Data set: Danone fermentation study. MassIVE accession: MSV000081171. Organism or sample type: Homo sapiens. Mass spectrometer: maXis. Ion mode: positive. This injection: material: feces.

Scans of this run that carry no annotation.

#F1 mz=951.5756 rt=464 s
m/z (Th) | rel_int [%]
:-: | :-:
89.0589 | 1.2
185.0983 | 1.1
186.1192 | 1.1
203.0278 | 1.2
204.9239 | 1.1
226.9505 | 2.0
227.9146 | 1.4
254.1427 | 1.4
254.8983 | 1.3
327.1866 | 1.4
357.2632 | 1.4
381.3127 | 1.3
402.2904 | 1.3
406.6717 | 1.2
442.9126 | 1.1
445.3290 | 3.3
459.2627 | 1.2
503.0289 | 1.3
526.9429 | 1.2
611.3331 | 1.1
679.8273 | 1.3
770.1586 | 1.1
847.0080 | 1.2
859.3802 | 1.8
947.6674 | 1.2
949.6229 | 2.3
950.0336 | 2.3
951.5785 | 100.0

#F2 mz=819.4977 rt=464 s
m/z (Th) | rel_int [%]
:-: | :-:
130.0776 | 1.9
174.1006 | 2.2
219.2710 | 1.7
226.9514 | 3.1
331.0341 | 1.9
335.2104 | 2.0
355.2429 | 1.8
355.2759 | 2.2
357.2537 | 3.2
369.0706 | 2.0
401.2878 | 2.7
415.1843 | 4.6
432.3943 | 1.7
441.1992 | 1.9
445.3112 | 4.1
447.3109 | 2.0
459.2087 | 1.7
482.2840 | 2.0
499.6739 | 2.0
611.9102 | 2.0
612.9106 | 2.8
663.4648 | 2.0
782.4703 | 1.9
816.5437 | 2.8
817.1673 | 2.7
817.4852 | 5.1
817.5427 | 5.8
819.4971 | 100.0

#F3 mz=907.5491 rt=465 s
m/z (Th) | rel_int [%]
:-: | :-:
150.0961 | 1.6
157.9841 | 1.7
221.1259 | 1.7
226.9543 | 3.2
236.2892 | 1.9
273.0154 | 1.3
337.1057 | 1.5
399.2691 | 1.9
445.3122 | 4.6
459.2158 | 1.5
489.3375 | 2.1
503.2325 | 3.2
593.3281 | 2.7
689.3849 | 1.4
729.4711 | 1.6
763.5410 | 1.4
791.0745 | 1.5
796.4126 | 1.9
820.7441 | 1.4
864.5776 | 1.4
888.5465 | 1.9
903.8567 | 1.7
904.4636 | 1.4
904.5760 | 2.6
904.6525 | 2.7
905.5139 | 3.5
905.5969 | 3.8
907.5494 | 100.0

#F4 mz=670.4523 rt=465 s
m/z (Th) | rel_int [%]
:-: | :-:
117.0909 | 8.9
149.1364 | 6.9
161.1155 | 8.9
164.9310 | 5.6
190.1230 | 10.1
273.1914 | 8.3
323.2294 | 11.1
325.1932 | 8.1
365.1352 | 31.3
384.7137 | 5.4
386.1570 | 6.0
389.1541 | 5.6
397.2132 | 6.7
409.3035 | 6.0
416.2166 | 5.8
533.5314 | 6.1
545.4003 | 7.1
604.8403 | 6.9
633.4150 | 5.4
640.4142 | 9.3
656.6263 | 8.3
667.3909 | 7.3
667.4562 | 16.1
667.5086 | 15.1
667.9290 | 6.5
668.5067 | 11.7
668.5500 | 9.3
670.4584 | 100.0

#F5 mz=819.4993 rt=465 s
m/z (Th) | rel_int [%]
:-: | :-:
97.1010 | 1.8
133.1013 | 1.8
158.9641 | 2.8
175.1343 | 1.6
184.9612 | 2.2
226.9514 | 2.7
268.1468 | 1.6
313.2290 | 1.9
336.9792 | 1.8
337.7270 | 1.9
357.1754 | 1.9
357.2654 | 2.7
401.2919 | 2.2
415.1844 | 2.2
421.2527 | 1.6
445.3157 | 3.1
503.2325 | 1.6
544.4574 | 1.7
591.2972 | 1.7
625.9387 | 2.7
636.3640 | 1.7
648.3672 | 1.7
724.7466 | 1.6
815.5710 | 1.7
816.4316 | 1.7
816.5392 | 2.2
817.5588 | 4.6
819.4951 | 100.0

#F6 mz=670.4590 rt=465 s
m/z (Th) | rel_int [%]
:-: | :-:
117.0953 | 5.7
131.0653 | 2.5
182.9393 | 2.5
219.2114 | 2.4
226.9559 | 4.4
292.2127 | 2.4
303.2173 | 2.3
325.1999 | 2.4
337.1159 | 3.8
354.2618 | 2.4
365.1301 | 3.9
366.1446 | 4.1
393.2163 | 3.4
395.2321 | 2.6
487.3123 | 2.6
518.3187 | 2.4
621.0468 | 2.9
631.4143 | 2.8
636.6648 | 2.3
660.4625 | 2.4
663.4225 | 6.4
666.9434 | 2.6
667.4514 | 4.8
667.5092 | 6.0
668.4606 | 7.6
670.4592 | 100.0

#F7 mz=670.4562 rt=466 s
m/z (Th) | rel_int [%]
:-: | :-:
81.0320 | 2.1
117.0945 | 3.9
118.0956 | 1.8
133.0866 | 1.7
175.1356 | 7.3
186.1133 | 1.8
215.1386 | 1.8
216.9195 | 2.1
226.9529 | 2.1
233.1725 | 3.0
244.1587 | 1.9
279.1927 | 1.7
301.0997 | 1.8
325.1957 | 2.9
355.2789 | 4.1
500.8197 | 1.7
503.3218 | 1.7
524.3442 | 1.9
604.3495 | 1.7
641.5712 | 1.8
659.4901 | 2.2
667.4144 | 3.0
667.5036 | 4.2
667.9814 | 7.4
668.4310 | 1.8
668.4775 | 4.8
668.5291 | 3.5
670.4556 | 100.0

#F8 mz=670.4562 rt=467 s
m/z (Th) | rel_int [%]
:-: | :-:
81.0282 | 1.0
117.0906 | 2.9
164.9293 | 1.3
175.1296 | 2.0
206.1338 | 1.1
215.1441 | 1.9
226.9496 | 1.9
244.1768 | 1.5
255.1642 | 1.4
269.1711 | 1.3
336.9249 | 1.1
456.3901 | 1.2
482.2980 | 1.1
484.3624 | 1.0
505.3357 | 1.5
563.2914 | 1.4
603.6144 | 1.2
641.4601 | 1.4
659.9758 | 2.2
667.3676 | 1.0
667.4708 | 1.8
667.5154 | 3.0
667.8981 | 1.6
667.9777 | 2.9
668.3934 | 1.0
668.4708 | 3.5
668.5096 | 2.4
670.4573 | 100.0

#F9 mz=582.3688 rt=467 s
m/z (Th) | rel_int [%]
:-: | :-:
81.0300 | 10.7
82.0376 | 6.0
87.0410 | 6.7
90.9778 | 6.0
123.1163 | 6.4
155.1020 | 5.7
203.1356 | 6.7
216.9233 | 9.3
225.1572 | 6.7
226.9086 | 6.7
229.1442 | 7.6
235.1360 | 8.1
237.0359 | 6.0
256.1263 | 7.4
265.2574 | 5.7
287.6932 | 10.0
292.1888 | 6.2
323.0592 | 8.4
378.9045 | 5.7
546.8868 | 6.9
559.8506 | 5.7
573.3666 | 5.7
577.4172 | 6.0
579.4119 | 11.5
579.8844 | 14.8
580.2726 | 6.7
580.4111 | 15.7
582.3704 | 100.0

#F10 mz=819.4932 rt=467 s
m/z (Th) | rel_int [%]
:-: | :-:
128.9547 | 2.3
134.0176 | 1.9
182.9923 | 1.9
187.1224 | 1.7
216.9198 | 1.8
252.2731 | 1.8
261.1327 | 1.9
319.0699 | 1.8
357.2706 | 3.0
358.2528 | 1.7
366.1342 | 1.6
374.2442 | 1.9
380.2431 | 1.7
438.2855 | 1.6
445.3123 | 2.6
502.8324 | 2.3
506.4368 | 1.7
573.1689 | 1.8
584.9022 | 1.6
683.0701 | 1.6
728.8275 | 2.0
816.4429 | 2.3
816.5180 | 2.4
816.5602 | 2.5
816.6304 | 1.7
817.4084 | 2.0
817.5586 | 3.4
819.4953 | 100.0

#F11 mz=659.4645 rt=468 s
m/z (Th) | rel_int [%]
:-: | :-:
81.0325 | 14.5
85.1023 | 11.8
99.0798 | 17.0
117.0910 | 100.0
147.1053 | 12.8
175.1299 | 54.7
186.0936 | 12.5
186.1257 | 46.4
215.1429 | 17.3
233.1796 | 24.6
244.1659 | 13.1
273.1894 | 21.8
291.2087 | 20.1
302.2094 | 13.8
331.2131 | 23.9
389.2555 | 12.1
391.2612 | 14.2
476.7816 | 11.8
570.3853 | 14.2
575.2429 | 13.8
590.2889 | 13.1
597.3497 | 14.9
621.4283 | 12.1
655.9351 | 20.4
656.4388 | 17.0
657.3945 | 18.0
657.4656 | 14.9
657.5145 | 12.1

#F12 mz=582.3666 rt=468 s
m/z (Th) | rel_int [%]
:-: | :-:
81.0199 | 3.9
85.1041 | 4.2
87.0426 | 11.5
177.1092 | 3.2
203.1436 | 3.3
222.8840 | 3.7
223.1613 | 3.3
260.0541 | 3.9
272.1615 | 4.2
283.2721 | 4.1
301.2271 | 3.2
337.0987 | 4.7
349.2884 | 4.1
407.3178 | 3.7
439.3309 | 4.9
445.3247 | 4.4
455.1567 | 3.3
518.8361 | 3.2
530.1355 | 4.1
536.8770 | 3.3
553.3271 | 3.7
559.3591 | 5.0
574.3159 | 3.3
575.3598 | 7.1
579.9009 | 5.7
580.3795 | 4.3
580.4547 | 3.6
582.3694 | 100.0

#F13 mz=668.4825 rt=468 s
m/z (Th) | rel_int [%]
:-: | :-:
117.0895 | 28.5
233.1759 | 33.0
244.1645 | 36.3
302.2140 | 21.2
311.2201 | 20.7
311.2966 | 24.0
325.2016 | 32.4
349.1278 | 20.1
357.2590 | 33.5
365.1371 | 73.7
387.2367 | 20.7
389.2455 | 25.7
396.4770 | 21.8
417.3187 | 22.9
418.8147 | 21.8
447.3051 | 20.1
505.3374 | 24.0
597.4341 | 23.5
598.3297 | 20.1
599.3677 | 24.6
659.4718 | 52.0
665.3444 | 32.4
665.4324 | 100.0
666.4579 | 22.4
666.9453 | 30.7

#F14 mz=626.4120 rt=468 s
m/z (Th) | rel_int [%]
:-: | :-:
111.1104 | 4.9
175.1313 | 11.5
185.1255 | 5.1
284.8594 | 4.7
317.1762 | 4.7
337.1046 | 4.7
343.1714 | 5.1
365.1451 | 7.7
437.2445 | 5.1
460.9254 | 5.1
468.3424 | 5.6
473.2874 | 6.2
474.3346 | 6.6
506.3377 | 4.9
515.3615 | 9.2
568.8173 | 5.1
590.9099 | 5.6
597.8559 | 4.7
606.3090 | 6.0
623.3808 | 7.5
623.4404 | 8.6
623.4822 | 6.4
624.3534 | 10.3
624.4283 | 15.6
624.4713 | 6.2
624.5057 | 4.9
624.6259 | 5.6
626.4123 | 100.0

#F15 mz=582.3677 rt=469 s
m/z (Th) | rel_int [%]
:-: | :-:
81.0690 | 1.8
87.0457 | 11.4
139.0751 | 1.8
159.1261 | 1.9
200.1247 | 2.8
203.1251 | 4.4
226.9494 | 4.1
267.1613 | 3.0
279.7074 | 2.1
299.1490 | 2.1
319.2111 | 1.9
320.2201 | 2.2
370.2358 | 2.5
399.1098 | 2.1
417.2750 | 1.9
430.5144 | 1.7
460.8480 | 2.1
471.3422 | 2.9
480.4823 | 1.9
487.3409 | 3.1
489.2906 | 1.7
579.3540 | 1.9
579.4327 | 2.4
579.8798 | 4.3
580.3307 | 1.8
580.3912 | 3.6
580.4314 | 2.7
582.3680 | 100.0

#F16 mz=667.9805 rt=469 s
m/z (Th) | rel_int [%]
:-: | :-:
117.0890 | 31.3
124.9396 | 17.4
171.1074 | 23.9
175.1313 | 19.9
176.1383 | 18.9
213.1854 | 16.9
215.1444 | 27.9
295.2406 | 17.9
302.2069 | 16.9
327.1789 | 21.4
332.2164 | 17.4
337.0717 | 21.4
353.0916 | 26.4
357.2609 | 21.9
365.1260 | 41.3
429.2826 | 17.4
447.2812 | 35.3
505.3412 | 30.8
597.4061 | 50.2
598.5883 | 17.4
619.4076 | 20.4
620.3599 | 16.9
659.9695 | 25.4
662.3576 | 20.9
665.3359 | 18.4
665.4378 | 100.0
666.1928 | 16.9
667.9841 | 73.6

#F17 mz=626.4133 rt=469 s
m/z (Th) | rel_int [%]
:-: | :-:
81.0185 | 5.5
81.0344 | 5.6
87.0465 | 4.2
123.0811 | 3.9
186.1054 | 5.3
200.1231 | 7.3
235.1596 | 4.2
240.0869 | 4.1
261.1821 | 4.1
293.7186 | 4.6
303.2029 | 4.6
321.2042 | 3.9
325.1998 | 10.4
331.2400 | 6.7
337.1049 | 6.7
340.3463 | 6.2
393.2110 | 4.5
397.1820 | 5.9
604.4163 | 6.2
607.4098 | 4.1
615.4340 | 3.9
623.1882 | 4.3
623.3488 | 7.3
623.3843 | 6.6
623.4494 | 6.9
623.4865 | 9.4
624.4344 | 6.6
626.4146 | 100.0

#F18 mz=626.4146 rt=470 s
m/z (Th) | rel_int [%]
:-: | :-:
87.0445 | 7.4
117.0493 | 4.0
117.0962 | 4.0
135.1192 | 3.4
149.0613 | 3.6
226.9478 | 5.0
233.1158 | 3.3
258.1721 | 3.4
261.1060 | 6.6
325.2042 | 5.0
337.0978 | 3.3
337.2505 | 3.4
353.0690 | 3.5
437.3522 | 3.7
448.3116 | 3.3
505.3466 | 4.9
589.3729 | 5.2
590.9076 | 4.4
603.1713 | 3.5
603.4006 | 5.9
622.7077 | 3.8
622.9194 | 3.6
623.3498 | 4.9
623.3985 | 6.8
623.8510 | 4.4
623.9290 | 3.9
624.4257 | 7.0
626.4173 | 100.0

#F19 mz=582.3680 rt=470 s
m/z (Th) | rel_int [%]
:-: | :-:
87.0450 | 8.8
90.9749 | 3.8
177.1109 | 2.8
184.8887 | 3.9
199.1282 | 3.0
200.1170 | 3.6
203.1500 | 2.4
226.1493 | 2.4
226.9491 | 7.7
252.0909 | 2.5
258.1655 | 2.7
306.1175 | 2.9
307.1069 | 2.7
316.2029 | 3.4
367.9802 | 2.7
436.2058 | 2.5
471.3272 | 3.6
515.3480 | 2.9
528.0636 | 4.2
551.2790 | 3.2
555.8777 | 3.0
559.3672 | 4.0
559.8722 | 7.1
567.6193 | 2.9
579.4260 | 3.0
579.4977 | 4.4
579.8981 | 12.3
582.3715 | 100.0

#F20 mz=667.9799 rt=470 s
m/z (Th) | rel_int [%]
:-: | :-:
114.0644 | 30.8
117.0883 | 34.3
147.9873 | 23.7
167.1352 | 23.1
175.1273 | 47.9
186.1309 | 29.0
226.9553 | 34.3
233.1843 | 32.5
244.1668 | 45.6
273.1929 | 32.0
321.1270 | 22.5
331.2223 | 30.8
338.1025 | 27.2
357.2649 | 36.1
360.2546 | 25.4
365.1321 | 48.5
563.3781 | 33.1
597.3738 | 29.6
619.3902 | 33.1
644.5144 | 24.3
659.4696 | 65.1
659.9698 | 30.8
664.4130 | 33.7
665.4343 | 100.0
665.4867 | 26.6
666.4360 | 56.2

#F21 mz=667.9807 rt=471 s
m/z (Th) | rel_int [%]
:-: | :-:
81.0334 | 20.7
88.9815 | 18.3
97.0676 | 18.3
151.1517 | 18.8
159.8805 | 28.4
175.1323 | 20.7
186.1207 | 37.0
215.1512 | 21.2
233.1783 | 15.9
244.1647 | 26.0
273.1920 | 28.9
313.1949 | 18.3
325.1977 | 26.0
331.7798 | 22.1
339.2655 | 22.1
365.1351 | 24.5
454.9908 | 19.7
500.3209 | 21.6
505.3123 | 25.0
507.3918 | 17.8
545.3718 | 20.2
559.4036 | 15.4
597.4252 | 17.8
659.4630 | 18.8
661.4764 | 16.3
665.4403 | 82.7
666.4411 | 22.1
667.9828 | 100.0

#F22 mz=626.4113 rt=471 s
m/z (Th) | rel_int [%]
:-: | :-:
81.0274 | 5.0
87.0445 | 10.4
158.9653 | 8.3
166.1324 | 4.5
191.0986 | 4.7
205.1216 | 4.9
226.9596 | 7.6
243.9368 | 5.0
252.2392 | 5.2
279.2097 | 4.5
287.6825 | 5.3
302.2091 | 6.8
420.8779 | 4.9
420.9090 | 5.3
423.3733 | 7.4
448.2979 | 6.6
455.1823 | 5.2
538.3525 | 5.8
578.8757 | 5.8
603.4005 | 5.5
604.8719 | 6.0
619.4015 | 6.3
623.3260 | 6.1
623.3895 | 5.5
623.4797 | 5.2
623.9281 | 5.2
624.4469 | 10.8
626.4097 | 100.0

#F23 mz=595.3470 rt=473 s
m/z (Th) | rel_int [%]
:-: | :-:
89.0606 | 4.3
90.9815 | 5.2
144.0773 | 5.9
186.1257 | 5.5
200.9484 | 4.2
252.8822 | 5.7
274.8599 | 6.2
310.3146 | 4.2
320.2204 | 4.3
337.1039 | 7.8
392.9335 | 4.3
393.2172 | 4.0
419.1727 | 4.2
421.3666 | 6.1
457.1682 | 7.5
493.2523 | 5.4
504.3729 | 4.2
538.2910 | 4.7
539.2779 | 16.5
540.2909 | 6.1
560.3316 | 6.8
591.8864 | 4.7
592.2816 | 4.3
592.4123 | 7.6
593.2771 | 4.3
593.3259 | 27.9
593.3711 | 23.0
595.3491 | 100.0

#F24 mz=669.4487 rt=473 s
m/z (Th) | rel_int [%]
:-: | :-:
117.0924 | 12.6
186.1286 | 5.1
206.1404 | 5.1
214.1315 | 5.4
215.1446 | 7.7
226.9542 | 6.1
273.1815 | 9.8
306.2492 | 5.5
311.2022 | 4.9
311.2915 | 6.1
338.2461 | 5.7
359.2522 | 5.1
365.1425 | 16.9
389.2433 | 8.9
407.2057 | 16.9
487.3667 | 5.2
563.3801 | 9.2
649.4595 | 5.4
661.7202 | 6.9
666.4377 | 6.0
667.4252 | 9.8
667.4824 | 11.0
667.5926 | 5.4
667.8856 | 11.2
669.4496 | 100.0

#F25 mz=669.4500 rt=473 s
m/z (Th) | rel_int [%]
:-: | :-:
90.9819 | 5.0
115.0743 | 7.6
117.0924 | 6.7
118.0907 | 6.0
157.1257 | 4.4
197.1001 | 4.2
213.0015 | 3.7
233.1466 | 5.6
273.1883 | 8.1
284.0690 | 5.1
311.3016 | 5.4
313.1850 | 4.5
325.1913 | 6.1
331.7325 | 4.0
345.9693 | 4.2
360.2448 | 4.0
365.1367 | 13.3
400.9132 | 4.2
407.2033 | 13.8
501.3111 | 4.4
644.4119 | 3.9
659.4752 | 4.5
661.7858 | 4.6
666.6420 | 5.4
666.9660 | 9.5
667.4102 | 6.6
667.4708 | 6.8
669.4488 | 100.0

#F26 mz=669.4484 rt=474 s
m/z (Th) | rel_int [%]
:-: | :-:
101.0647 | 3.3
186.1343 | 3.0
215.1488 | 2.7
226.9528 | 6.7
264.9297 | 3.3
298.9164 | 2.8
314.2097 | 3.2
325.1992 | 4.1
337.1072 | 2.9
353.0748 | 2.8
353.2600 | 3.2
365.1348 | 7.1
365.2480 | 2.6
407.1985 | 7.9
447.2958 | 4.8
499.2528 | 3.3
619.3900 | 3.7
631.7870 | 2.8
655.3336 | 2.8
659.4883 | 3.5
665.4379 | 3.2
665.9107 | 5.0
666.4465 | 3.8
667.1031 | 2.6
667.4106 | 5.8
667.4800 | 3.3
667.5178 | 3.7
669.4501 | 100.0

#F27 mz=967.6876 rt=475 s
m/z (Th) | rel_int [%]
:-: | :-:
139.1157 | 8.8
183.1191 | 7.9
200.1049 | 11.0
216.9197 | 7.4
226.9550 | 14.8
264.1727 | 9.8
312.9950 | 8.4
316.1698 | 9.1
320.8531 | 5.7
362.9275 | 12.6
372.0289 | 9.1
427.3730 | 11.2
431.1141 | 6.2
432.7692 | 7.6
507.3462 | 6.0
515.3353 | 6.0
555.7716 | 6.4
557.0753 | 6.7
727.4077 | 8.6
755.4217 | 8.4
757.5297 | 6.2
830.8179 | 7.6
837.9695 | 7.6
962.8505 | 7.4
964.0991 | 7.2
965.5972 | 60.8
965.6914 | 20.3
967.6907 | 100.0

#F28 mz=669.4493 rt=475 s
m/z (Th) | rel_int [%]
:-: | :-:
115.0763 | 7.7
117.0928 | 7.9
137.1272 | 2.9
186.1244 | 5.7
214.1329 | 10.7
226.9517 | 4.0
283.2626 | 3.3
302.1986 | 3.2
310.2232 | 3.2
337.0988 | 3.7
355.1768 | 3.4
365.1328 | 6.5
389.2536 | 3.3
407.2057 | 4.1
447.2975 | 3.1
453.2505 | 3.4
467.3785 | 3.0
487.7809 | 3.0
543.2553 | 2.8
602.8747 | 2.9
626.4290 | 3.6
641.6143 | 3.8
666.4379 | 4.4
666.9747 | 7.9
667.0973 | 6.5
667.4131 | 8.9
667.4826 | 7.1
669.4487 | 100.0

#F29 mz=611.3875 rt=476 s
m/z (Th) | rel_int [%]
:-: | :-:
87.0463 | 10.9
101.0608 | 7.4
149.1337 | 5.1
151.1503 | 6.4
200.9472 | 5.9
226.9546 | 8.9
261.1328 | 10.2
263.1773 | 6.6
268.8509 | 4.3
288.1573 | 4.5
293.7008 | 7.4
312.2950 | 7.0
337.1133 | 7.7
355.2514 | 4.7
409.7770 | 6.2
472.9154 | 7.6
475.9937 | 5.3
525.2924 | 5.1
568.3607 | 5.1
588.3876 | 4.7
589.2674 | 6.8
595.3679 | 5.9
608.3616 | 6.8
608.4651 | 4.5
608.7297 | 4.9
609.3857 | 10.9
609.4719 | 5.3
611.3920 | 100.0

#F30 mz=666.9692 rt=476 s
m/z (Th) | rel_int [%]
:-: | :-:
87.0454 | 32.8
99.1209 | 27.2
185.1245 | 25.6
213.1660 | 20.8
226.9518 | 91.2
235.0283 | 20.8
290.9805 | 27.2
299.2545 | 29.6
301.7083 | 29.6
322.2288 | 21.6
337.0971 | 40.8
357.2626 | 25.6
385.1621 | 28.8
401.2743 | 30.4
426.2061 | 20.8
523.4852 | 35.2
535.5616 | 24.0
553.7154 | 32.0
645.0271 | 26.4
662.9201 | 28.0
663.4443 | 47.2
663.5499 | 21.6
663.6306 | 21.6
663.8705 | 28.8
664.1732 | 23.2
664.4462 | 32.8
664.7657 | 27.2
665.4323 | 100.0

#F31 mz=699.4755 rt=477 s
m/z (Th) | rel_int [%]
:-: | :-:
81.0319 | 2.8
117.0934 | 2.8
169.1135 | 2.1
175.1324 | 5.0
184.8864 | 3.1
226.9512 | 6.8
233.0798 | 3.7
244.1718 | 5.9
261.1118 | 2.1
264.1793 | 2.5
269.9058 | 2.1
337.1024 | 9.6
430.8983 | 2.5
430.9230 | 2.5
447.2897 | 2.1
498.9036 | 2.2
540.4641 | 5.7
671.1320 | 2.4
688.4554 | 2.1
688.5004 | 3.1
689.4850 | 2.1
696.1019 | 2.1
696.4255 | 2.7
696.4606 | 2.8
697.0008 | 6.3
697.4849 | 8.2
697.6762 | 3.3
699.4751 | 100.0

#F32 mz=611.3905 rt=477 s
m/z (Th) | rel_int [%]
:-: | :-:
87.0440 | 7.0
135.0045 | 5.1
143.8618 | 5.5
162.1234 | 5.0
200.1241 | 7.9
200.9523 | 5.3
201.9518 | 4.5
225.1731 | 5.1
314.2431 | 4.7
321.2557 | 5.1
337.1060 | 6.6
399.2326 | 3.8
440.2400 | 4.2
441.3214 | 3.9
473.3216 | 4.1
543.4953 | 4.5
547.3851 | 4.2
582.3684 | 3.7
587.0718 | 3.9
588.3915 | 4.6
588.8969 | 12.2
591.9540 | 4.6
608.4658 | 5.2
608.6750 | 4.1
609.3740 | 11.7
609.4205 | 12.2
609.6215 | 5.5
611.3900 | 100.0

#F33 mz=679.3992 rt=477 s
m/z (Th) | rel_int [%]
:-: | :-:
99.0110 | 4.2
117.0919 | 12.7
175.1080 | 3.6
175.1295 | 7.5
181.1248 | 5.6
200.9429 | 3.4
233.1810 | 6.5
252.1318 | 3.5
293.1840 | 4.1
337.1044 | 39.4
338.1109 | 10.2
364.0332 | 3.5
365.1368 | 100.0
366.1429 | 12.3
404.9142 | 4.1
436.3434 | 3.3
445.9289 | 4.5
472.8904 | 6.4
523.3936 | 3.9
571.7137 | 3.7
592.5471 | 4.4
648.8702 | 4.0
675.9598 | 5.7
676.4445 | 5.0
677.4112 | 23.0
677.4564 | 11.4
677.5818 | 3.7
679.4047 | 38.7

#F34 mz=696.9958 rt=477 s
m/z (Th) | rel_int [%]
:-: | :-:
117.0877 | 51.7
175.1291 | 31.0
184.9079 | 44.8
211.2073 | 31.0
226.9494 | 35.6
233.1735 | 54.0
239.0856 | 34.5
259.1768 | 29.9
273.1877 | 100.0
323.1558 | 31.0
337.1073 | 73.6
360.2590 | 36.8
421.8925 | 57.5
445.2911 | 42.5
605.4192 | 35.6
679.0861 | 34.5
686.0457 | 32.2
693.4676 | 63.2
694.4867 | 50.6
694.5858 | 33.3

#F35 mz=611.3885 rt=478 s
m/z (Th) | rel_int [%]
:-: | :-:
87.0437 | 13.4
90.9734 | 2.3
200.1199 | 4.4
226.9526 | 2.4
241.1080 | 2.5
261.1668 | 2.3
336.9325 | 3.8
355.0651 | 2.7
376.1757 | 2.4
404.9067 | 2.9
427.3036 | 2.6
473.2919 | 2.8
493.2769 | 3.8
507.2802 | 2.9
588.8903 | 3.2
608.3725 | 2.9
608.4046 | 3.0
608.9144 | 3.8
609.3571 | 2.6
609.4026 | 8.7
609.4575 | 6.6
611.3877 | 100.0

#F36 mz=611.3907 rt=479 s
m/z (Th) | rel_int [%]
:-: | :-:
87.0433 | 5.3
88.0492 | 3.8
200.1177 | 3.2
245.1493 | 2.2
258.1662 | 6.0
283.2650 | 1.9
287.1850 | 1.9
311.3012 | 2.1
335.9768 | 2.0
396.8916 | 2.4
404.9212 | 2.9
461.3179 | 2.2
515.3313 | 2.2
533.3290 | 2.0
534.3669 | 3.3
561.8625 | 2.1
586.4113 | 2.2
588.3897 | 3.3
588.8865 | 4.2
591.3828 | 2.0
593.3652 | 2.0
608.3952 | 2.3
608.7299 | 3.4
608.9153 | 6.8
609.0404 | 4.0
609.4067 | 3.6
609.7418 | 2.1
611.3875 | 100.0

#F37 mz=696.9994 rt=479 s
m/z (Th) | rel_int [%]
:-: | :-:
101.0971 | 25.5
117.0919 | 42.0
175.1354 | 55.7
186.1242 | 37.3
215.1445 | 34.4
244.1648 | 23.6
268.9645 | 17.5
269.0660 | 15.1
273.1931 | 16.5
302.2155 | 31.1
313.1974 | 20.8
331.2329 | 29.7
337.1045 | 48.6
353.2714 | 16.5
386.8051 | 19.8
505.3405 | 23.6
524.3561 | 15.1
565.3850 | 15.1
621.4159 | 26.9
661.8801 | 16.5
671.3198 | 15.1
688.5101 | 28.8
692.9197 | 18.4
693.4769 | 15.1
693.5378 | 32.1
695.3899 | 17.9
697.0047 | 100.0

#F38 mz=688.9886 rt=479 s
m/z (Th) | rel_int [%]
:-: | :-:
81.0323 | 23.8
100.0789 | 11.6
101.0943 | 10.2
117.0913 | 100.0
118.0960 | 14.0
151.0070 | 10.0
157.1183 | 17.3
175.1330 | 43.4
186.1240 | 68.2
206.1416 | 21.2
215.1462 | 51.7
233.1769 | 17.3
244.1672 | 44.8
245.1674 | 18.7
255.1584 | 13.2
273.1867 | 30.4
302.2089 | 11.2
365.1362 | 11.4
389.2524 | 12.2
447.2969 | 11.0
497.2687 | 9.0
505.3530 | 8.8
619.4010 | 11.0
655.4498 | 12.0
685.4913 | 17.3
685.9752 | 9.0
686.4352 | 15.7
687.4216 | 45.4

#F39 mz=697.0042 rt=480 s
m/z (Th) | rel_int [%]
:-: | :-:
81.0318 | 61.5
117.0935 | 100.0
139.0478 | 29.1
140.0732 | 28.2
175.1376 | 84.6
186.1259 | 45.3
197.1178 | 31.6
215.1608 | 44.5
226.9536 | 35.9
233.1794 | 39.3
293.7125 | 27.3
337.0969 | 31.6
338.1047 | 30.8
371.2574 | 35.9
447.3006 | 39.3
506.3411 | 37.6
563.3833 | 30.8
611.4022 | 30.8
621.4150 | 50.4
682.4220 | 43.6
690.0120 | 40.2
693.5148 | 36.7
694.4834 | 29.9
694.6202 | 33.3
697.0002 | 93.1

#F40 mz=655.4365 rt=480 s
m/z (Th) | rel_int [%]
:-: | :-:
100.0775 | 2.9
115.0471 | 3.0
156.9898 | 3.3
175.1189 | 3.7
185.8941 | 3.3
215.1508 | 4.0
223.9137 | 3.3
229.1498 | 5.9
243.1627 | 3.1
276.8478 | 3.5
337.1071 | 34.6
338.1095 | 31.2
339.1097 | 11.5
354.8991 | 3.6
526.3502 | 3.2
526.4661 | 3.6
585.4178 | 35.8
586.2089 | 3.2
586.4125 | 16.1
587.4331 | 4.1
607.3986 | 11.6
642.5681 | 3.1
652.0593 | 5.5
652.4086 | 12.1
652.7570 | 3.6
653.4294 | 8.2
653.4601 | 6.9
655.4360 | 100.0

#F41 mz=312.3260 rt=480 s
m/z (Th) | rel_int [%]
:-: | :-:
88.0777 | 3.4
105.0339 | 6.4
142.9795 | 2.2
149.0623 | 15.6
237.0765 | 2.7
267.0479 | 2.9
309.8589 | 2.2
310.3133 | 4.9
312.3283 | 100.0

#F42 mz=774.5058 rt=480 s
m/z (Th) | rel_int [%]
:-: | :-:
90.9753 | 7.3
112.1240 | 4.7
121.0960 | 4.5
133.0869 | 6.7
145.0876 | 4.8
195.0067 | 4.7
226.8893 | 5.4
232.1381 | 6.7
249.1564 | 7.0
337.1040 | 11.7
338.1057 | 9.5
357.2527 | 4.4
362.8583 | 5.5
362.9218 | 7.3
459.2119 | 6.0
459.3208 | 27.4
460.3274 | 7.3
499.3805 | 5.8
630.7787 | 4.4
637.3979 | 5.0
723.4583 | 4.8
739.4822 | 5.4
771.4745 | 4.8
771.5688 | 6.6
771.9603 | 4.7
772.0311 | 20.4
772.5367 | 24.8
774.5087 | 100.0

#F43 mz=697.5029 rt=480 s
m/z (Th) | rel_int [%]
:-: | :-:
117.0926 | 44.6
140.0804 | 25.3
175.1253 | 26.5
186.1253 | 78.3
213.1077 | 27.1
215.1484 | 37.4
226.9478 | 24.1
233.1687 | 31.9
244.1658 | 44.0
273.1865 | 42.2
276.2318 | 27.7
282.1938 | 35.5
337.1019 | 26.5
347.1800 | 22.9
360.2498 | 23.5
360.7623 | 23.5
430.8965 | 23.5
447.2867 | 30.7
467.3093 | 27.1
563.3809 | 40.4
679.4636 | 35.5
688.4854 | 42.2
694.4542 | 24.1
697.5021 | 100.0

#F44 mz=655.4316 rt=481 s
m/z (Th) | rel_int [%]
:-: | :-:
81.0332 | 3.0
90.9772 | 7.8
99.0769 | 3.2
117.0930 | 3.4
157.1234 | 3.9
174.9354 | 3.2
185.1116 | 2.9
186.1269 | 3.1
215.1458 | 3.1
226.9499 | 3.3
229.1514 | 4.1
337.1071 | 20.3
338.1078 | 29.6
537.8021 | 4.9
585.4163 | 13.9
586.4114 | 12.8
587.4305 | 3.3
607.3946 | 4.7
608.3906 | 4.7
621.4004 | 3.2
632.4291 | 3.4
636.5235 | 3.1
648.4142 | 3.1
652.0770 | 5.4
652.4404 | 5.1
653.4031 | 6.5
653.5169 | 3.2
655.4350 | 100.0

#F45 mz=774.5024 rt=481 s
m/z (Th) | rel_int [%]
:-: | :-:
85.1057 | 10.6
89.1197 | 10.6
131.0760 | 8.6
164.9305 | 20.3
184.8871 | 8.1
226.9539 | 21.1
230.9224 | 8.1
263.1581 | 7.5
274.1796 | 7.8
274.2245 | 9.2
310.9119 | 8.9
337.1043 | 36.7
338.1029 | 19.7
431.9204 | 8.6
450.3206 | 7.5
459.3289 | 12.2
460.3240 | 15.0
472.3805 | 8.1
498.9030 | 8.9
501.0836 | 8.1
529.3683 | 8.6
672.3907 | 9.4
738.4053 | 8.1
771.4963 | 12.2
771.9530 | 8.6
772.0453 | 9.7
772.5408 | 26.1
774.5010 | 100.0

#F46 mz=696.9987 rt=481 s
m/z (Th) | rel_int [%]
:-: | :-:
117.0906 | 52.7
175.1258 | 21.1
186.1264 | 34.0
226.9490 | 23.4
233.1794 | 26.6
244.1644 | 78.1
273.1884 | 27.3
311.2947 | 23.8
329.1967 | 18.8
331.2362 | 41.0
331.7455 | 18.4
387.2497 | 17.6
389.1489 | 18.4
389.2521 | 34.8
390.2469 | 15.6
447.2679 | 20.3
447.2997 | 22.3
567.3763 | 16.0
621.4225 | 17.6
622.6622 | 17.2
688.4827 | 34.0
688.9865 | 22.3
694.5236 | 17.6
695.4677 | 19.9
696.9993 | 100.0

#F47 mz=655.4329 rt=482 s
m/z (Th) | rel_int [%]
:-: | :-:
125.0967 | 3.4
200.1045 | 4.4
203.1238 | 5.0
217.1504 | 3.6
230.1516 | 3.8
234.1797 | 3.0
287.6913 | 4.5
316.2080 | 3.6
337.1060 | 48.6
338.1038 | 22.0
351.2326 | 3.1
387.2302 | 3.8
486.3467 | 3.2
536.1008 | 4.9
542.8252 | 3.2
585.4082 | 14.4
586.3048 | 3.0
586.4045 | 7.0
611.9083 | 3.0
632.4324 | 4.0
632.4826 | 3.1
637.4028 | 5.0
652.0877 | 6.9
652.4008 | 9.5
652.7309 | 3.0
653.4598 | 6.8
653.7257 | 3.2
655.4333 | 100.0

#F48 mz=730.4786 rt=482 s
m/z (Th) | rel_int [%]
:-: | :-:
85.0993 | 4.2
98.9208 | 4.1
113.0190 | 3.8
117.0921 | 6.4
133.0823 | 6.7
135.1246 | 4.5
175.1313 | 5.1
226.9514 | 4.1
244.1682 | 3.8
254.1457 | 4.2
304.8694 | 4.0
399.2644 | 3.8
415.3563 | 4.1
426.2236 | 4.2
532.3312 | 4.0
577.4059 | 3.8
679.4698 | 4.4
699.4777 | 21.5
699.9810 | 22.2
700.4801 | 19.5
722.8883 | 4.0
727.1436 | 8.7
727.4741 | 4.9
728.0015 | 23.5
728.4291 | 4.7
728.5063 | 13.5
728.9579 | 4.7
730.4838 | 100.0

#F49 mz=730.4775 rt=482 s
m/z (Th) | rel_int [%]
:-: | :-:
108.0879 | 2.6
128.9553 | 2.7
184.8897 | 3.3
205.1443 | 2.4
226.9583 | 5.5
299.1706 | 2.7
306.9846 | 2.3
313.2403 | 2.5
327.1554 | 2.5
362.9409 | 3.0
365.1386 | 2.6
377.2174 | 2.9
433.2657 | 2.9
499.3715 | 2.7
539.3175 | 3.5
591.8738 | 2.4
623.3921 | 2.3
686.4319 | 2.6
699.4670 | 14.1
699.9826 | 10.3
719.4852 | 2.5
727.0248 | 2.5
727.5073 | 4.8
727.9211 | 2.9
727.9995 | 19.6
728.5043 | 16.9
728.5753 | 2.7
730.4788 | 100.0

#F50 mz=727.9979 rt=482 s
m/z (Th) | rel_int [%]
:-: | :-:
89.0588 | 28.5
141.1656 | 24.0
166.0763 | 20.1
166.1359 | 21.2
226.9604 | 20.7
252.8774 | 23.5
264.9281 | 18.4
302.2078 | 18.4
320.8610 | 30.2
337.1129 | 18.4
367.1887 | 18.4
387.2455 | 25.1
388.4027 | 17.9
420.8727 | 19.0
423.2582 | 25.1
525.3100 | 17.9
641.2758 | 20.1
699.4769 | 40.8
720.5015 | 25.1
724.0991 | 17.9
725.3900 | 23.5
725.4340 | 17.9
725.4959 | 57.5
725.5822 | 22.9
725.8269 | 68.2
725.9917 | 18.4
726.4796 | 27.4
727.9930 | 100.0

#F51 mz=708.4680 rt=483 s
m/z (Th) | rel_int [%]
:-: | :-:
103.0736 | 2.1
166.0891 | 3.6
205.0463 | 1.8
211.8411 | 2.2
226.9461 | 2.6
284.8464 | 1.8
339.8812 | 2.1
365.1349 | 11.1
366.1351 | 3.1
367.1497 | 2.6
378.2228 | 2.3
424.3126 | 2.3
430.9134 | 1.9
586.3336 | 1.9
672.8189 | 1.8
692.7713 | 1.9
697.9936 | 2.3
701.4025 | 2.6
704.4879 | 2.1
705.4614 | 6.5
705.5618 | 2.1
705.9913 | 21.5
706.3939 | 2.6
706.4875 | 13.7
706.9351 | 2.5
708.4661 | 100.0
